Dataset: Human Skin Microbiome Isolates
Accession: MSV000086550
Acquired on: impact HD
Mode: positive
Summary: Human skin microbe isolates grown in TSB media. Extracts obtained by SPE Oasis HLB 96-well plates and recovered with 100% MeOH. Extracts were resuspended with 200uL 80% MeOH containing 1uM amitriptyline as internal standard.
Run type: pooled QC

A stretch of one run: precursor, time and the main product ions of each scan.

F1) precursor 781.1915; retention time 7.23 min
781.1912 100
357.0587 20
355.0599 19
356.0612 15
299.0500 11
359.0197 8
223.0445 8
284.9959 7
361.0167 7
301.0460 6
360.0189 6
300.0498 6
373.0894 5
431.0801 5
358.0595 5
371.0926 5
281.0370 4
286.9925 4
225.0270 4
372.0928 4
285.9968 3
429.0830 3
341.0080 3
224.0454 3
149.0185 3
343.0055 3
282.0370 3
283.0350 2
73.0086 2
430.0855 2
167.0309 2
342.0086 2
362.0179 2
266.9841 2
432.0824 2
447.1121 2

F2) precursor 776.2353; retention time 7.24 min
355.0604 100
299.0494 45
359.0193 36
356.0602 36
223.0448 30
371.0920 29
284.9958 24
429.0820 21
357.0585 20
281.0372 15
341.0078 14
360.0193 13
225.0249 13
300.0495 12
372.0931 11
430.0827 9
297.0689 9
149.0182 9
167.0310 8
361.0167 8
266.9844 8
445.1148 7
301.0460 7
431.0808 7
373.0857 6
224.0459 6
285.9963 6
73.0084 6
282.0375 5
415.0297 5
358.0582 5
342.0076 4
286.9935 3
207.0125 3
147.0390 3
446.1160 3

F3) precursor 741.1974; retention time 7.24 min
299.0483 100
359.0193 60
281.0363 36
149.0181 33
300.0493 31
239.0774 31
167.0305 31
415.0298 25
225.0249 23
603.5317 21
355.0605 19
341.0078 18
360.0191 18
147.0383 18
344.9673 17
301.0459 17
221.0646 17
282.0382 13
284.9972 12
361.0167 11
429.0819 11
416.0307 9
356.0584 8
604.5381 8
194.9810 8
417.0283 7
430.0826 7
342.0090 7
73.0085 6
326.9554 6
226.0249 6
342.9959 5
240.0805 5
207.0103 5
150.0191 5
503.1068 4

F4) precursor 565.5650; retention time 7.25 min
282.2653 100
310.2982 99
283.2686 24
299.2922 23
311.2999 18
309.3130 15
281.2811 15
327.3253 14
565.5654 6
328.3299 4
300.2937 3
312.3100 3
284.2811 2
563.3628 1
97.0318 1

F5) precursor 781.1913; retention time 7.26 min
781.1908 100
355.0598 22
357.0589 20
356.0608 18
299.0494 14
223.0447 10
359.0189 9
300.0493 9
361.0177 8
301.0476 7
360.0192 7
284.9955 7
371.0918 6
373.0892 5
358.0591 5
431.0794 5
372.0915 4
281.0374 4
225.0275 4
430.0818 4
224.0467 4
285.9968 4
286.9952 4
73.0084 4
429.0832 3
149.0184 3
341.0071 3
266.9839 3
343.0045 3
342.0073 3
283.0333 3
282.0371 2
167.0308 2
226.0254 2
362.0173 2
297.0699 2

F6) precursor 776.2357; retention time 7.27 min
355.0602 100
299.0488 46
359.0197 39
356.0607 34
223.0448 32
371.0922 26
284.9955 24
357.0586 20
429.0816 18
281.0374 17
360.0193 14
300.0494 13
341.0074 13
225.0247 11
372.0925 10
430.0825 10
297.0687 9
361.0166 8
149.0186 8
266.9840 8
167.0310 7
224.0453 7
373.0855 7
301.0474 7
73.0085 7
445.1151 6
285.9966 6
415.0292 5
358.0592 5
282.0385 5
431.0798 4
342.0071 4
286.9956 4
226.0250 3
239.0777 3
343.0044 3

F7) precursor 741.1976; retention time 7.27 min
299.0487 100
359.0187 53
281.0367 39
149.0185 31
415.0318 29
603.5349 28
300.0499 27
239.0780 25
167.0313 24
225.0249 23
355.0601 21
341.0075 19
147.0396 17
360.0212 16
344.9661 15
221.0650 15
361.0144 14
282.0372 13
301.0486 12
416.0303 9
194.9819 9
429.0815 9
604.5389 8
284.9962 8
356.0629 8
73.0081 7
283.0312 7
342.0059 7
417.0272 6
326.9562 5
240.0802 5
430.0817 5
163.9833 5
342.9987 5
226.0234 5
207.0119 5

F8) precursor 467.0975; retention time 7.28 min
467.0961 100
467.3601 3

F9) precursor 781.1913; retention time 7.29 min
781.1903 100
355.0599 20
357.0588 19
356.0612 15
299.0490 13
223.0445 8
361.0169 8
359.0188 8
284.9953 8
301.0477 7
360.0190 7
300.0495 6
358.0588 5
373.0883 5
225.0287 5
431.0811 4
286.9934 4
371.0908 4
281.0367 4
341.0069 4
285.9975 4
372.0924 4
149.0176 3
342.0090 3
224.0452 3
343.0052 3
282.0378 3
283.0349 3
73.0087 3
167.0312 3
429.0811 2
266.9834 2
430.0844 2
297.0695 2
184.0506 2
267.9832 2

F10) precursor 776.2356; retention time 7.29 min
355.0602 100
299.0487 47
359.0190 40
356.0611 34
223.0445 31
371.0919 26
284.9960 25
357.0578 23
429.0829 19
281.0364 15
300.0491 14
341.0074 14
360.0199 13
225.0252 11
372.0923 11
149.0183 9
430.0831 9
361.0174 9
224.0452 9
266.9845 9
301.0468 8
167.0308 7
297.0692 7
373.0817 7
73.0088 6
285.9966 6
431.0793 6
445.1138 5
358.0600 5
342.0077 5
415.0304 4
282.0370 4
286.9947 4
283.0341 4
147.0386 3
207.0113 3

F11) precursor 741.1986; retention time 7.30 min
299.0487 100
603.5359 48
359.0175 46
281.0366 39
149.0188 35
167.0312 29
239.0773 26
225.0249 21
300.0491 21
415.0283 21
360.0183 18
355.0581 17
344.9669 17
604.5385 16
147.0378 16
301.0481 15
194.9817 15
341.0060 14
221.0666 12
284.9970 11
73.0085 11
282.0377 11
416.0330 9
361.0184 9
240.0796 9
429.0835 9
163.9845 8
342.0080 8
417.0258 7
283.0345 6
357.0580 6
430.0805 6
356.0604 6
265.2378 5
207.0100 5
326.9554 5

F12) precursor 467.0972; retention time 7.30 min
467.0971 100
227.0187 3
465.2676 3
123.0516 2
465.2439 2
224.0470 2
163.0505 2
225.0229 2
150.0210 2
151.0207 2
223.0459 2

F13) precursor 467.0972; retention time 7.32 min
467.0971 100
361.0152 2
226.0245 2
465.1866 2
465.2328 2
184.8644 2

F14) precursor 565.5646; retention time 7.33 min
282.2647 100
310.2989 98
311.3025 17
283.2668 17
281.2800 16
327.3262 14
299.2925 13
309.3148 10
284.2762 6
565.5634 5
312.3077 5
300.2948 3
328.3257 3
282.2295 2
285.2768 2
158.9416 1
562.4255 1

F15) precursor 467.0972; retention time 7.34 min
467.0967 100
167.9694 3
209.0587 3
465.2404 2
465.2047 2
139.0472 2
223.0772 2
465.3526 2

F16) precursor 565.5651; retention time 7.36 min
282.2649 100
310.2982 85
311.3004 22
281.2818 21
327.3255 20
283.2695 19
299.2927 19
309.3137 10
284.2745 6
565.5611 6
312.3091 6
328.3260 5
300.2910 3
357.1385 2
190.8878 2

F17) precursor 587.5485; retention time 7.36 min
587.5476 100
558.0152 13
586.0477 4
437.1915 3
585.4768 2
584.3162 1

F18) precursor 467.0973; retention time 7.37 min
467.0963 100
465.2402 6
227.0152 5
361.0086 4
464.2906 4

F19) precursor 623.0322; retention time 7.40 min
540.0039 100
623.0320 85
477.9854 38
558.0146 32
393.9627 25
455.9818 24
475.9878 23
413.9699 15
415.9669 14
331.9430 13
541.0059 9
351.9500 8
457.9785 7
289.9304 7
373.9557 6
353.9454 5
290.9133 5
329.9454 5
269.9217 5
395.9591 5
333.9395 5
287.9337 4
125.9629 4
291.9240 4
478.9807 4
559.0165 4
349.9557 4

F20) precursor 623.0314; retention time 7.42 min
540.0032 100
623.0320 87
477.9839 42
558.0150 34
475.9882 24
393.9629 23
455.9829 20
413.9704 17
331.9429 13
415.9640 12
351.9505 10
541.0051 9
457.9794 7
289.9296 6
353.9472 6
395.9601 6
329.9454 5
373.9541 5
269.9214 5
125.9620 5
478.9837 5
291.9247 4
352.9353 4

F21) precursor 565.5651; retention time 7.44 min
282.2642 100
310.2990 79
311.2994 25
299.2919 24
327.3267 20
283.2689 18
309.3126 17
281.2805 15
328.3310 9
284.2806 9
565.5592 4
300.2922 3
184.8667 3
312.3037 3
563.3851 3
301.2996 2
357.1350 2

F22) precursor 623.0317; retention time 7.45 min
540.0040 100
623.0317 84
477.9847 43
558.0148 34
393.9623 25
475.9891 23
455.9817 20
413.9709 18
415.9662 13
331.9422 13
351.9509 13
541.0081 9
289.9268 7
457.9768 6
395.9590 6
290.9150 6
373.9543 5
291.9247 5
287.9342 5
269.9199 4
333.9375 4
125.9617 4
349.9554 4
274.9175 4
311.9380 4
416.9538 4
248.9634 4

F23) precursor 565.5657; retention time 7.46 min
282.2649 100
310.2982 92
299.2925 22
283.2687 22
311.3012 22
327.3250 18
281.2832 17
309.3136 16
328.3306 7
300.2944 6
565.5676 5
284.2794 4
158.9381 3
90.9398 2
95.0497 2
190.8802 2

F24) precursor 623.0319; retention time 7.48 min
540.0039 100
623.0313 88
558.0149 39
477.9852 37
475.9880 26
393.9629 24
455.9821 22
413.9698 15
415.9654 15
331.9427 13
541.0068 10
351.9503 9
289.9285 7
353.9460 7
457.9772 7
329.9484 6
269.9220 5
333.9395 5
290.9142 5
291.9250 5
311.9355 5
287.9324 4
395.9600 4
349.9511 4
125.9618 4
274.9173 4

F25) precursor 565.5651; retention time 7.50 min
310.2988 100
282.2651 82
311.3037 24
283.2690 22
299.2923 20
327.3238 19
281.2813 16
309.3112 13
300.2959 8
328.3276 6
565.5726 4
312.3022 3
284.2783 2

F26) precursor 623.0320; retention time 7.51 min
540.0038 100
623.0325 79
477.9854 37
558.0142 31
475.9900 26
393.9624 25
455.9822 19
413.9697 15
331.9426 14
415.9655 14
351.9519 10
289.9286 8
541.0071 8
457.9755 7
353.9472 6
373.9553 5
290.9146 5
333.9404 5
329.9480 5
395.9573 4
291.9249 4
269.9214 4
311.9336 4
287.9314 4
559.0204 4
125.9614 4

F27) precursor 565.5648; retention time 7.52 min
310.2979 100
282.2649 90
311.2993 25
283.2686 22
299.2921 20
309.3127 17
327.3267 17
281.2819 14
284.2811 7
312.3042 6
300.2948 5
565.5637 4
328.3261 4
563.3139 2
563.3962 2

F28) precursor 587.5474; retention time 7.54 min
587.5482 100
558.0101 9
586.0463 4
475.9916 3
184.8657 2
585.4404 2
284.8032 2

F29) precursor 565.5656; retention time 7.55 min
310.2991 100
282.2659 85
311.3017 23
283.2665 19
299.2924 16
309.3129 15
327.3264 14
281.2835 10
300.2941 6
328.3321 4
284.2762 4
312.3160 3
565.5662 3
158.9369 3
301.2990 2
563.3654 2
128.0818 2

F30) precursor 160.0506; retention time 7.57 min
130.0364 100
160.0509 29
115.0233 23
143.0458 23
132.0524 16
117.0269 14
103.0226 6
105.0333 5

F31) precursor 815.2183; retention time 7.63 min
355.0591 100
299.0481 62
239.0768 48
356.0607 39
149.0179 29
359.0165 27
281.0368 23
284.9947 21
357.0576 20
300.0486 19
221.0653 19
225.0240 18
341.0055 16
415.0307 15
147.0375 11
167.0321 10
344.9656 10
360.0177 9
301.0450 8
240.0794 8
194.9815 8
73.0076 8
418.9883 8
416.0304 8
285.9971 7
358.0573 7
282.0386 6
361.0182 5
429.0832 5
417.0308 4
420.9931 4
431.0750 4
266.9820 4
343.0033 3
345.9639 3
346.9632 3

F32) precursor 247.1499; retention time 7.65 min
124.0572 100
148.0606 26
107.0276 10
165.0881 8
120.0503 7
83.0246 5
125.0607 4
172.0877 2
189.0935 2
154.0444 2
149.0611 2

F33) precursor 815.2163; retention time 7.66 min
355.0596 100
299.0481 56
356.0624 40
239.0774 38
359.0178 32
284.9945 29
149.0176 27
221.0662 26
281.0343 24
225.0232 24
357.0576 22
300.0484 18
415.0294 16
167.0302 16
266.9811 13
341.0022 11
301.0477 9
282.0388 8
73.0084 8
147.0381 8
344.9654 8
240.0777 8
342.0045 7
360.0223 6
358.0580 6
429.0805 6
361.0216 6
373.0709 5
286.9906 5
345.9637 5
91.0214 5
194.9823 5
286.0000 5
503.1023 5
418.9811 5
303.0084 5

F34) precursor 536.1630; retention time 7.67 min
299.0491 100
281.0370 38
149.0186 29
167.0317 28
300.0489 27
344.9653 20
147.0390 18
415.0299 17
301.0490 15
282.0381 12
359.0189 11
239.0770 11
225.0253 9
223.0454 8
416.0312 7
345.9657 7
283.0328 7
168.0316 6
221.0658 6
73.0084 5
417.0269 5
150.0190 5
326.9547 5
346.9639 5
341.0066 4
240.0806 4
282.2663 4
503.1026 3
361.0162 3
360.0244 3
148.0400 3
207.0138 3
327.9557 3
169.0278 3
355.0605 3
224.0462 2

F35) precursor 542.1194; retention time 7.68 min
542.1188 100
301.0482 10
302.0480 4
283.0343 3
256.2476 3
300.0491 3
167.0308 3
303.0466 3
299.0487 3
540.5350 3
149.0200 2
282.0392 2
169.0291 2
285.0327 2
346.9617 2
361.0165 2
311.2789 2
151.0165 1
284.0348 1
147.0379 1
226.0244 1
283.2484 1
419.0248 1
227.0233 1
281.0392 1
417.0283 1

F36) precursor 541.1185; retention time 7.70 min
541.1187 100
301.0461 13
299.0482 10
300.0492 9
149.0186 6
167.0309 5
283.0333 5
281.0359 4
302.0463 3
346.9636 3
147.0368 3
417.0267 3
151.0160 2
150.0199 2
282.0377 2
345.9666 2
361.0173 2
344.9694 2
311.2823 2
225.0247 1
328.9500 1
418.0303 1
256.2464 1
239.0772 1
284.0330 1
347.9684 1
169.0308 1
168.0308 1
148.0387 1
303.0470 1
327.9553 1
416.0303 1
91.0222 1
241.0738 1
326.9560 1
240.0794 1

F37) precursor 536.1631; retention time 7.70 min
299.0481 100
281.0366 41
300.0494 32
149.0184 30
167.0307 26
344.9659 22
415.0298 18
147.0391 18
301.0464 15
282.0380 13
359.0185 12
239.0769 11
225.0245 9
416.0312 9
283.0346 8
326.9543 8
223.0457 6
345.9643 6
221.0651 5
417.0284 5
150.0192 4
341.0067 4
360.0183 4
346.9628 4
168.0314 4
73.0085 4
302.0491 3
327.9545 3
240.0786 3
503.1045 3
148.0404 3
361.0180 3
282.2693 3
355.0627 2
222.0656 2
169.0296 2

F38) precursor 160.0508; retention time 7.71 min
130.0364 100
143.0450 31
160.0508 26
132.0526 12
115.0231 10
117.0254 10
131.0394 10
142.0372 5
103.0210 5

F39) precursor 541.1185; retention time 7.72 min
541.1174 100
301.0469 13
299.0482 8
300.0486 6
149.0184 6
283.0346 5
346.9637 4
167.0310 4
302.0473 3
282.0390 3
147.0384 3
281.0367 3
417.0289 3
150.0183 2
151.0162 2
361.0169 2
73.0086 2
344.9656 2
169.0302 1
256.2514 1
303.0458 1
284.0366 1
239.0769 1
345.9668 1
168.0327 1
225.0231 1
347.9629 1
418.0246 1
226.0261 1
416.0283 1
328.9534 1
419.0256 1
285.0207 1
327.9578 1
241.0760 1
148.0399 1

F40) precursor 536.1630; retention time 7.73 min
299.0483 100
281.0366 40
149.0183 32
300.0492 31
167.0312 27
344.9662 20
415.0290 17
147.0385 15
282.0374 13
301.0461 13
359.0185 11
239.0766 10
416.0292 8
221.0654 7
326.9550 7
225.0247 6
283.0294 6
417.0282 6
345.9682 6
73.0087 6
223.0444 5
150.0194 5
341.0074 5
346.9656 4
360.0200 4
148.0393 3
327.9530 3
265.0055 3
302.0490 3
240.0767 3
361.0172 2
284.9973 2
151.0152 2
224.0465 2
226.0248 2
282.2655 2
